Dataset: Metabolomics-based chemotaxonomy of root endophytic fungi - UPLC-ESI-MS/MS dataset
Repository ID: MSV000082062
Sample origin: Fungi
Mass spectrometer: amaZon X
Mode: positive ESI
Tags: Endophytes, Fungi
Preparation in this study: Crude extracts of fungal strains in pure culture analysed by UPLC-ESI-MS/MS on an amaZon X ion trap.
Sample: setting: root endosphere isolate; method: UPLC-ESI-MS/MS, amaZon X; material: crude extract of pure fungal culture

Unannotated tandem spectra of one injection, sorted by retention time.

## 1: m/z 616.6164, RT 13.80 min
[599.344[383] 598.414[415] 597.409[131] 574.449[178] 559.291[97] 557.340[235] 536.272[77] 413.100[87] 412.064[372] 336.997[239] 328.206[67] 327.996[93] 321.103[176] 319.070[999] 318.070[93] 316.045[57] 310.135[221] 300.984[167] 282.163[102] 279.077[60] 265.113[118] 202.898[60]]

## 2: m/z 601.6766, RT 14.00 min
[599.417[362] 584.481[320] 583.411[778] 582.667[194] 582.436[999] 581.357[304] 573.615[187] 563.806[215] 559.291[223] 557.182[143] 519.962[137] 515.211[177] 514.085[270] 474.992[151] 444.960[185] 414.994[244] 393.084[177] 343.002[164] 338.038[164] 335.941[163] 260.990[152] 209.991[164]]

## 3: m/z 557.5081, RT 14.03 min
[555.274[460] 541.265[406] 540.295[513] 540.108[669] 539.143[376] 538.688[358] 538.385[949] 538.209[999] 537.253[784] 527.335[390] 512.120[506] 477.191[383] 474.982[357] 441.053[643] 401.025[380] 383.117[352] 342.087[354] 299.959[335] 297.086[428] 284.053[386] 275.027[987] 177.118[373]]

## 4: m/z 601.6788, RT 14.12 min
[584.216[507] 583.391[395] 582.528[408] 582.339[499] 565.274[303] 557.331[205] 527.242[192] 521.147[208] 513.221[177] 490.089[313] 433.147[199] 415.036[532] 345.041[310] 321.095[361] 320.046[454] 319.046[999] 289.082[185] 282.169[257] 279.996[308] 279.066[221] 236.022[354] 235.027[209]]

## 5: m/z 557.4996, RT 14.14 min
[541.179[248] 538.998[675] 538.343[999] 537.333[198] 515.305[251] 514.243[450] 474.210[446] 473.372[214] 473.147[235] 459.054[406] 402.959[374] 402.179[619] 396.959[285] 383.906[945] 370.980[559] 361.991[428] 330.178[334] 315.241[416] 300.053[434] 284.272[345] 275.053[269] 268.272[574]]

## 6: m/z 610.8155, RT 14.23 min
[594.283[465] 593.354[539] 592.359[862] 574.555[156] 568.165[171] 550.430[193] 532.083[157] 444.237[135] 430.157[228] 429.090[303] 407.074[416] 406.064[999] 358.028[150] 347.076[269] 329.015[413] 322.109[288] 319.004[211] 304.952[206] 303.934[154] 294.065[744] 276.148[330] 207.944[163]]

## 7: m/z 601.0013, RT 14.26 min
[599.498[359] 584.261[233] 583.179[350] 582.343[312] 581.311[221] 564.388[205] 554.325[223] 520.003[221] 517.245[203] 396.178[204] 395.138[348] 384.834[244] 363.043[201] 344.938[467] 322.100[239] 321.169[451] 320.048[337] 319.021[999] 288.986[384] 283.214[194] 263.106[200] 260.147[193]]

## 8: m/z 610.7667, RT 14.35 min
[595.415[108] 594.396[244] 593.415[206] 593.102[68] 592.341[999] 591.312[254] 543.928[58] 529.152[77] 527.085[83] 509.241[93] 444.053[61] 442.022[71] 441.147[70] 407.209[63] 382.053[132] 381.460[100] 355.178[73] 316.088[116] 309.022[59] 300.056[89] 260.929[69] 189.991[87]]

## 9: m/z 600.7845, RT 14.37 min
[583.244[340] 582.358[279] 581.331[420] 563.338[124] 558.459[226] 541.319[240] 539.300[143] 533.491[126] 519.237[151] 517.244[326] 513.303[129] 508.240[144] 407.178[129] 405.132[125] 371.053[179] 359.991[145] 322.057[251] 321.107[414] 319.995[190] 319.091[999] 279.109[982] 238.969[215]]

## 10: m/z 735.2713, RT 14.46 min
[733.532[350] 733.305[123] 731.529[329] 656.239[111] 655.384[422] 654.244[924] 653.323[999] 652.958[236] 652.614[91] 652.321[102] 636.116[124] 521.103[107] 520.206[357] 519.852[118] 519.177[455] 502.161[817] 501.148[691] 479.975[80] 397.998[124] 386.122[159] 384.991[89] 382.928[97]]

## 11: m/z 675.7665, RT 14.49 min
[658.264[451] 657.726[463] 638.305[200] 632.334[260] 631.424[290] 629.397[282] 595.272[207] 592.268[531] 542.343[267] 541.236[739] 540.961[227] 533.149[205] 531.210[205] 496.053[214] 463.148[255] 448.991[304] 418.977[999] 406.209[269] 393.911[234] 388.982[500] 284.950[237] 282.991[339]]

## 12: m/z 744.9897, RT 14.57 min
[665.354[115] 664.486[71] 664.343[350] 663.379[999] 608.304[76] 607.318[171]]
